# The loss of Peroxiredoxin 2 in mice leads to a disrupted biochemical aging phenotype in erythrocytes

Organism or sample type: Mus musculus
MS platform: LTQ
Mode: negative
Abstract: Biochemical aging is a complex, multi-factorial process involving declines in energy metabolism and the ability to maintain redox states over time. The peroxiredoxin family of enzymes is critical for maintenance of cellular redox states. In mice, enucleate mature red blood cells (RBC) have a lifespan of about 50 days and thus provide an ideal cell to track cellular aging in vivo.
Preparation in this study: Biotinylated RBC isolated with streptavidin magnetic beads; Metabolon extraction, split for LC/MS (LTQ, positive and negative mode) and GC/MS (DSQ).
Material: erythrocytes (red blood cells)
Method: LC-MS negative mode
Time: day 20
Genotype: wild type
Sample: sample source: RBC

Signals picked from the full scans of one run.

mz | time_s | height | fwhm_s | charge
427.4 | 344 | 5.9e3 | 5 | -
204.5 | 344 | 5.3e3 | 3 | -
377.3 | 344 | 4.3e3 | 6 | -
627.4 | 344 | 1.7e4 | 9 | -
660.7 | 344 | 1.5e4 | 11 | -
747.5 | 344 | 1.3e4 | 10 | -
628.4 | 344 | 1.1e4 | 3 | -
644.7 | 344 | 1.0e4 | 9 | -
397.5 | 344 | 6.8e3 | 12 | -
818.0 | 344 | 6.3e3 | 2 | -
837.4 | 344 | 6.1e3 | 9 | -
681.7 | 344 | 5.6e3 | 7 | -
801.1 | 344 | 4.8e3 | 5 | -
140.2 | 344 | 3.1e3 | 3 | -
295.3 | 345 | 1.4e4 | 13 | -
448.5 | 345 | 1.0e4 | 9 | -
314.3 | 345 | 9.9e3 | 6 | -
127.2 | 345 | 9.6e3 | 51 | -
889.5 | 345 | 8.3e3 | 4 | 1
737.6 | 345 | 7.2e3 | 5 | -
869.3 | 345 | 7.0e3 | 3 | -
652.7 | 345 | 6.2e3 | 6 | -
819.7 | 345 | 5.9e3 | 4 | -
324.4 | 345 | 5.7e3 | 4 | -
362.3 | 345 | 5.6e3 | 4 | -
638.9 | 345 | 5.4e3 | 3 | -
202.2 | 345 | 4.5e3 | 9 | -
669.7 | 345 | 4.4e3 | 2 | -
774.7 | 345 | 1.2e4 | 10 | -
371.2 | 345 | 6.9e3 | 6 | -
820.6 | 345 | 6.8e3 | 3 | -
603.6 | 345 | 6.7e3 | 3 | -
687.3 | 345 | 6.4e3 | 3 | -
437.5 | 345 | 5.9e3 | 4 | -
387.6 | 345 | 4.6e3 | 4 | -
204.3 | 345 | 4.5e3 | 3 | -
463.4 | 345 | 4.2e3 | 4 | -
152.2 | 346 | 1.7e4 | 49 | -
593.8 | 346 | 1.5e4 | 3 | -
748.6 | 346 | 9.8e3 | 15 | -
436.4 | 346 | 6.9e3 | 4 | -
338.3 | 346 | 6.8e3 | 3 | -
910.2 | 346 | 6.3e3 | 3 | -
651.5 | 346 | 5.9e3 | 2 | -
816.3 | 346 | 5.8e3 | 7 | -
429.9 | 346 | 5.2e3 | 4 | -
724.5 | 346 | 3.6e3 | 4 | -
581.1 | 346 | 3.4e3 | 4 | -
506.3 | 346 | 1.1e4 | 7 | -
595.7 | 346 | 7.1e3 | 5 | -
507.1 | 346 | 7.0e3 | 3 | -
386.6 | 346 | 6.8e3 | 9 | -
827.5 | 346 | 6.2e3 | 9 | -
579.6 | 346 | 6.1e3 | 3 | -
534.6 | 346 | 5.1e3 | 5 | -
690.4 | 346 | 4.9e3 | 4 | -
824.5 | 346 | 4.6e3 | 4 | -
723.1 | 346 | 4.5e3 | 5 | -
965.4 | 346 | 4.1e3 | 3 | -
563.8 | 346 | 4.0e3 | 4 | -
420.4 | 347 | 1.4e4 | 1 | -
207.2 | 347 | 9.6e3 | 10 | -
788.6 | 347 | 9.0e3 | 5 | -
743.6 | 347 | 7.6e3 | 8 | -
720.8 | 347 | 7.4e3 | 6 | -
160.2 | 347 | 7.0e3 | 14 | -
744.5 | 347 | 6.4e3 | 6 | -
641.4 | 347 | 4.4e3 | 3 | -
238.4 | 347 | 4.3e3 | 7 | -
304.4 | 347 | 3.7e3 | 8 | -
467.3 | 347 | 1.1e4 | 4 | -
482.6 | 347 | 9.1e3 | 5 | 1
218.3 | 347 | 8.4e3 | 6 | -
606.6 | 347 | 6.4e3 | 18 | -
542.3 | 347 | 6.2e3 | 3 | -
429.1 | 347 | 5.9e3 | 8 | -
422.6 | 347 | 4.5e3 | 3 | -
829.8 | 347 | 1.4e4 | 1 | -
855.3 | 347 | 1.3e4 | 3 | -
876.5 | 347 | 1.2e4 | 3 | -
117.1 | 347 | 1.1e4 | 23 | -
749.4 | 347 | 1.0e4 | 11 | -
363.2 | 347 | 8.2e3 | 8 | -
391.3 | 347 | 6.8e3 | 9 | -
314.6 | 347 | 6.7e3 | 4 | -
216.3 | 347 | 6.3e3 | 13 | -
674.8 | 347 | 4.4e3 | 5 | -
489.4 | 347 | 3.9e3 | 3 | -
299.3 | 348 | 1.5e4 | 7 | -
236.2 | 348 | 1.5e4 | 7 | -
231.2 | 348 | 1.1e4 | 21 | -
537.5 | 348 | 1.1e4 | 15 | -
510.9 | 348 | 1.1e4 | 2 | -
354.4 | 348 | 9.2e3 | 5 | -
570.1 | 348 | 8.5e3 | 2 | -
413.2 | 348 | 7.2e3 | 7 | -
738.5 | 348 | 5.8e3 | 4 | -
678.5 | 348 | 5.8e3 | 12 | -
795.6 | 348 | 5.3e3 | 2 | -
423.3 | 348 | 1.4e4 | 4 | -
411.4 | 348 | 8.3e3 | 3 | -
784.5 | 348 | 7.1e3 | 3 | -
501.3 | 348 | 6.6e3 | 4 | -
677.8 | 348 | 6.3e3 | 3 | -
794.5 | 348 | 4.9e3 | 10 | -
639.1 | 348 | 4.8e3 | 3 | -
685.1 | 348 | 4.6e3 | 4 | -
274.4 | 348 | 3.6e3 | 8 | -
637.3 | 348 | 1.3e4 | 4 | -
497.4 | 348 | 1.1e4 | 3 | -
496.5 | 348 | 1.1e4 | 2 | -
694.9 | 348 | 9.7e3 | 7 | -
775.6 | 348 | 8.2e3 | 2 | -
610.6 | 348 | 7.8e3 | 6 | -
355.7 | 348 | 7.1e3 | 3 | -
399.8 | 348 | 6.0e3 | 3 | -
412.4 | 348 | 4.7e3 | 3 | -
889.1 | 349 | 1.1e4 | 5 | -
617.8 | 349 | 1.0e4 | 4 | -
664.7 | 349 | 9.7e3 | 6 | -
324.8 | 349 | 9.3e3 | 4 | -
695.6 | 349 | 7.3e3 | 6 | -
558.2 | 349 | 7.3e3 | 4 | -
681.8 | 349 | 7.1e3 | 3 | -
819.3 | 349 | 6.9e3 | 4 | -
780.2 | 349 | 6.6e3 | 10 | -
805.1 | 349 | 6.3e3 | 3 | -
682.6 | 349 | 5.9e3 | 4 | -
578.7 | 349 | 4.5e3 | 3 | -
388.8 | 349 | 4.0e3 | 4 | -
891.6 | 349 | 3.5e3 | 3 | -
796.8 | 349 | 3.0e3 | 2 | -
233.2 | 349 | 1.5e4 | 4 | -
392.5 | 349 | 1.3e4 | 3 | -
407.0 | 349 | 1.3e4 | 3 | -
852.2 | 349 | 7.3e3 | 4 | -
697.2 | 349 | 7.1e3 | 3 | -
452.6 | 349 | 4.9e3 | 3 | -
702.6 | 349 | 3.2e3 | 3 | -
562.5 | 350 | 1.3e4 | 3 | -
692.0 | 350 | 1.1e4 | 4 | -
111.1 | 350 | 1.1e4 | 8 | -
877.6 | 350 | 1.1e4 | 7 | -
693.4 | 350 | 1.0e4 | 3 | -
108.0 | 350 | 6.5e3 | 12 | -
457.3 | 350 | 5.9e3 | 6 | -
866.3 | 350 | 5.1e3 | 5 | -
572.2 | 350 | 5.0e3 | 4 | -
651.7 | 350 | 4.8e3 | 2 | -
384.4 | 350 | 3.6e3 | 4 | -
595.1 | 350 | 9.5e3 | 3 | -
240.2 | 350 | 4.0e3 | 8 | -
593.8 | 350 | 1.6e4 | 2 | -
400.9 | 350 | 1.1e4 | 9 | -
619.7 | 350 | 1.0e4 | 3 | -
580.1 | 350 | 9.6e3 | 2 | -
678.8 | 350 | 7.9e3 | 3 | -
407.7 | 350 | 7.8e3 | 4 | -
750.4 | 350 | 7.3e3 | 11 | 1
564.3 | 350 | 4.5e3 | 4 | -
612.0 | 350 | 4.0e3 | 4 | -
817.8 | 351 | 1.0e4 | 3 | -
248.2 | 351 | 9.8e3 | 7 | -
709.5 | 351 | 8.5e3 | 7 | -
397.4 | 351 | 8.3e3 | 1 | -
806.4 | 351 | 7.0e3 | 7 | -
421.6 | 351 | 6.1e3 | 4 | -
414.1 | 351 | 5.9e3 | 5 | -
380.6 | 351 | 5.3e3 | 3 | -
390.6 | 351 | 3.4e3 | 2 | -
273.2 | 351 | 3.3e3 | 4 | -
566.7 | 351 | 2.9e3 | 4 | -
637.8 | 351 | 9.5e3 | 2 | -
505.6 | 351 | 8.4e3 | 2 | -
731.7 | 351 | 8.3e3 | 4 | -
721.7 | 351 | 7.7e3 | 4 | -
292.4 | 351 | 6.7e3 | 4 | -
677.6 | 351 | 5.7e3 | 3 | -
706.8 | 351 | 5.4e3 | 6 | -
376.4 | 351 | 3.6e3 | 6 | -
921.3 | 351 | 2.7e3 | 3 | -
436.3 | 352 | 9.7e3 | 2 | -
348.4 | 352 | 8.0e3 | 7 | -
374.4 | 352 | 7.9e3 | 12 | -
296.4 | 352 | 7.8e3 | 9 | -
804.4 | 352 | 6.9e3 | 3 | -
442.6 | 352 | 6.5e3 | 4 | -
665.5 | 352 | 5.5e3 | 9 | -
819.7 | 352 | 5.4e3 | 4 | -
140.2 | 352 | 4.8e3 | 27 | -
545.3 | 352 | 4.5e3 | 4 | -
795.5 | 352 | 2.9e3 | 3 | -
888.2 | 352 | 1.5e4 | 8 | -
168.1 | 352 | 1.1e4 | 28 | -
197.1 | 352 | 9.6e3 | 5 | -
178.2 | 352 | 8.5e3 | 5 | -
356.8 | 352 | 7.6e3 | 7 | -
639.4 | 352 | 7.6e3 | 2 | -
194.2 | 352 | 6.8e3 | 13 | -
705.1 | 352 | 6.4e3 | 4 | -
441.3 | 352 | 6.0e3 | 8 | -
142.3 | 352 | 5.6e3 | 7 | -
904.8 | 352 | 4.7e3 | 2 | -
266.5 | 352 | 4.6e3 | 4 | -
412.9 | 352 | 9.8e3 | 9 | -
652.2 | 352 | 8.2e3 | 3 | -
268.4 | 352 | 7.1e3 | 4 | -
708.6 | 352 | 5.8e3 | 8 | -
375.6 | 352 | 5.7e3 | 3 | -
695.2 | 352 | 5.2e3 | 3 | -
852.4 | 352 | 5.0e3 | 7 | -
681.4 | 352 | 4.3e3 | 3 | -
263.0 | 352 | 4.1e3 | 2 | -
686.0 | 352 | 4.0e3 | 4 | -
676.0 | 352 | 3.0e3 | 2 | -
519.5 | 353 | 1.4e4 | 18 | -
411.7 | 353 | 1.2e4 | 7 | -
768.6 | 353 | 7.5e3 | 8 | 1
375.0 | 353 | 6.7e3 | 4 | -
422.7 | 353 | 6.4e3 | 2 | -
452.5 | 353 | 5.7e3 | 7 | -
453.5 | 353 | 4.8e3 | 4 | -
466.3 | 353 | 4.6e3 | 3 | -
607.7 | 353 | 4.6e3 | 4 | -
202.2 | 353 | 4.5e3 | 3 | -
827.4 | 353 | 4.5e3 | 3 | -
872.4 | 353 | 1.1e4 | 4 | -
868.2 | 353 | 9.7e3 | 3 | -
722.8 | 353 | 9.5e3 | 2 | -
410.5 | 353 | 9.1e3 | 3 | -
336.5 | 353 | 7.8e3 | 4 | -
680.0 | 353 | 7.2e3 | 3 | -
433.0 | 353 | 6.1e3 | 2 | -
733.5 | 353 | 6.0e3 | 3 | -
495.3 | 353 | 5.7e3 | 3 | -
289.2 | 353 | 5.3e3 | 4 | -
416.3 | 353 | 5.3e3 | 8 | -
849.8 | 353 | 5.2e3 | 3 | -
555.3 | 353 | 3.9e3 | 3 | -
524.7 | 354 | 1.4e4 | 3 | -
663.9 | 354 | 1.3e4 | 7 | -
329.6 | 354 | 1.3e4 | 6 | -
621.7 | 354 | 1.0e4 | 17 | -
506.0 | 354 | 9.7e3 | 2 | -
855.5 | 354 | 9.4e3 | 9 | -
258.4 | 354 | 6.2e3 | 5 | -
688.7 | 354 | 6.2e3 | 7 | -
463.4 | 354 | 5.6e3 | 5 | -
804.6 | 354 | 5.5e3 | 6 | -
628.4 | 354 | 4.9e3 | 3 | -
677.9 | 354 | 4.8e3 | 4 | -
608.9 | 354 | 4.7e3 | 5 | -
384.7 | 354 | 4.7e3 | 2 | -
656.8 | 354 | 4.5e3 | 3 | -
322.5 | 354 | 4.5e3 | 3 | -
800.0 | 354 | 2.6e3 | 3 | -
481.4 | 354 | 1.4e4 | 2 | -
637.1 | 354 | 1.2e4 | 13 | -
351.3 | 354 | 1.2e4 | 7 | -
270.4 | 354 | 1.1e4 | 22 | -
542.4 | 354 | 1.1e4 | 2 | -
778.9 | 354 | 7.1e3 | 4 | -
680.8 | 354 | 7.0e3 | 10 | -
413.6 | 354 | 5.5e3 | 3 | -
582.0 | 354 | 4.8e3 | 5 | -
642.8 | 354 | 4.4e3 | 3 | -
414.4 | 354 | 2.8e3 | 2 | -
808.4 | 355 | 1.7e4 | 6 | -
146.1 | 355 | 1.6e4 | 49 | -
775.8 | 355 | 1.1e4 | 7 | -
692.3 | 355 | 8.2e3 | 5 | -
721.0 | 355 | 7.8e3 | 2 | -
691.1 | 355 | 7.4e3 | 11 | -
408.3 | 355 | 5.2e3 | 2 | -
566.2 | 355 | 4.5e3 | 6 | -
496.3 | 355 | 4.2e3 | 3 | -
865.4 | 355 | 3.6e3 | 4 | -
673.2 | 355 | 3.1e3 | 4 | -
943.6 | 355 | 3.0e3 | 3 | -
763.4 | 355 | 1.5e4 | 6 | -
397.4 | 355 | 1.4e4 | 10 | -
644.6 | 355 | 1.3e4 | 5 | -
556.2 | 355 | 1.3e4 | 3 | -
882.1 | 355 | 1.2e4 | 3 | -
690.7 | 355 | 7.7e3 | 7 | -
854.4 | 355 | 6.9e3 | 6 | -
440.4 | 355 | 6.1e3 | 4 | -
822.4 | 355 | 5.7e3 | 16 | -
678.7 | 355 | 5.6e3 | 6 | -
362.6 | 355 | 4.7e3 | 5 | -
477.3 | 355 | 4.7e3 | 8 | -
901.9 | 355 | 4.0e3 | 4 | -
273.4 | 355 | 3.6e3 | 5 | -
372.9 | 355 | 1.6e4 | 4 | -
828.4 | 355 | 1.4e4 | 3 | 1
250.3 | 355 | 1.3e4 | 10 | -
419.8 | 355 | 1.1e4 | 5 | -
396.4 | 355 | 1.0e4 | 6 | -
392.6 | 355 | 9.5e3 | 12 | -
462.4 | 355 | 8.9e3 | 3 | -
830.4 | 355 | 8.4e3 | 3 | -
869.2 | 355 | 7.6e3 | 5 | -
386.9 | 355 | 5.3e3 | 11 | -
706.0 | 355 | 5.2e3 | 8 | -
658.4 | 355 | 4.3e3 | 3 | -
892.1 | 355 | 4.3e3 | 4 | -
427.4 | 355 | 4.0e3 | 7 | -
781.3 | 355 | 3.8e3 | 3 | -
946.9 | 355 | 3.1e3 | 4 | -
390.4 | 355 | 2.9e3 | 4 | -
746.5 | 355 | 2.6e3 | 2 | -
460.3 | 356 | 1.3e4 | 3 | -
867.2 | 356 | 9.0e3 | 7 | -
654.4 | 356 | 8.9e3 | 4 | -
689.8 | 356 | 8.6e3 | 6 | -
505.5 | 356 | 5.6e3 | 2 | -
455.4 | 356 | 4.4e3 | 6 | -
468.5 | 356 | 4.2e3 | 2 | -
841.4 | 356 | 3.9e3 | 4 | -
640.7 | 356 | 3.4e3 | 3 | -
458.1 | 356 | 3.0e3 | 3 | -
373.5 | 356 | 1.3e4 | 13 | -
722.5 | 356 | 9.6e3 | 2 | -
661.8 | 356 | 9.1e3 | 10 | -
520.5 | 356 | 7.9e3 | 9 | -
797.5 | 356 | 7.7e3 | 5 | -
595.9 | 356 | 7.7e3 | 5 | -
438.5 | 356 | 7.2e3 | 4 | -
338.4 | 356 | 6.7e3 | 6 | -
611.3 | 356 | 5.9e3 | 3 | -
731.3 | 356 | 5.8e3 | 4 | -
385.4 | 356 | 5.0e3 | 10 | -
289.3 | 356 | 3.0e3 | 4 | -
619.8 | 357 | 1.3e4 | 2 | -
719.6 | 357 | 1.3e4 | 18 | -
849.3 | 357 | 9.3e3 | 5 | 1
337.4 | 357 | 7.8e3 | 2 | -
843.4 | 357 | 7.7e3 | 3 | -
414.0 | 357 | 5.3e3 | 3 | -
824.4 | 357 | 4.6e3 | 9 | -
394.5 | 357 | 3.8e3 | 4 | -
465.3 | 357 | 9.7e3 | 5 | -
420.4 | 357 | 9.6e3 | 14 | -
392.3 | 357 | 9.4e3 | 6 | -
309.3 | 357 | 8.4e3 | 4 | -
431.5 | 357 | 7.4e3 | 8 | -
878.4 | 357 | 7.0e3 | 10 | -
378.4 | 357 | 6.4e3 | 9 | -
307.3 | 357 | 5.2e3 | 4 | -
710.7 | 357 | 4.5e3 | 4 | -
504.6 | 357 | 4.1e3 | 6 | -
322.5 | 357 | 2.7e3 | 2 | -
844.3 | 357 | 1.6e4 | 12 | -
395.4 | 357 | 1.1e4 | 7 | -
638.4 | 357 | 1.1e4 | 14 | -
209.1 | 357 | 1.1e4 | 9 | -
363.4 | 357 | 9.8e3 | 15 | -
505.9 | 357 | 9.6e3 | 4 | -
693.7 | 357 | 9.4e3 | 5 | -
374.9 | 357 | 6.2e3 | 3 | -
493.4 | 357 | 5.9e3 | 2 | -
428.8 | 357 | 3.7e3 | 3 | -
563.6 | 357 | 3.5e3 | 4 | -
287.3 | 357 | 3.5e3 | 4 | -
435.7 | 357 | 2.8e3 | 2 | -
796.4 | 358 | 1.6e4 | 5 | -
632.6 | 358 | 1.2e4 | 4 | -
694.3 | 358 | 9.6e3 | 5 | -
651.7 | 358 | 7.0e3 | 6 | -
666.7 | 358 | 6.9e3 | 10 | -
653.9 | 358 | 5.9e3 | 3 | -
356.3 | 358 | 5.7e3 | 4 | -
467.5 | 358 | 4.0e3 | 5 | -
426.3 | 358 | 4.0e3 | 2 | -
655.4 | 358 | 3.4e3 | 3 | -
567.6 | 358 | 2.9e3 | 5 | -
837.5 | 358 | 8.7e3 | 5 | 1
695.7 | 358 | 8.7e3 | 6 | 1
177.1 | 358 | 8.5e3 | 15 | -
314.3 | 358 | 7.2e3 | 6 | -
464.0 | 358 | 6.6e3 | 3 | -
310.4 | 358 | 6.1e3 | 8 | -
217.2 | 358 | 5.8e3 | 2 | -
424.4 | 358 | 5.0e3 | 11 | -
263.2 | 358 | 4.9e3 | 3 | -
640.3 | 358 | 4.5e3 | 5 | -
275.1 | 358 | 4.5e3 | 3 | -
466.4 | 358 | 4.0e3 | 4 | -
472.5 | 358 | 3.7e3 | 4 | -
701.2 | 358 | 2.8e3 | 5 | -
664.8 | 359 | 1.2e4 | 5 | -
408.4 | 359 | 7.2e3 | 4 | -
442.0 | 359 | 5.6e3 | 6 | -
508.5 | 359 | 5.1e3 | 7 | -
437.4 | 359 | 5.1e3 | 14 | -
401.8 | 359 | 4.8e3 | 3 | -
906.8 | 359 | 4.8e3 | 3 | -
457.4 | 359 | 4.7e3 | 7 | -
305.3 | 359 | 4.6e3 | 12 | -
677.0 | 359 | 4.3e3 | 6 | -
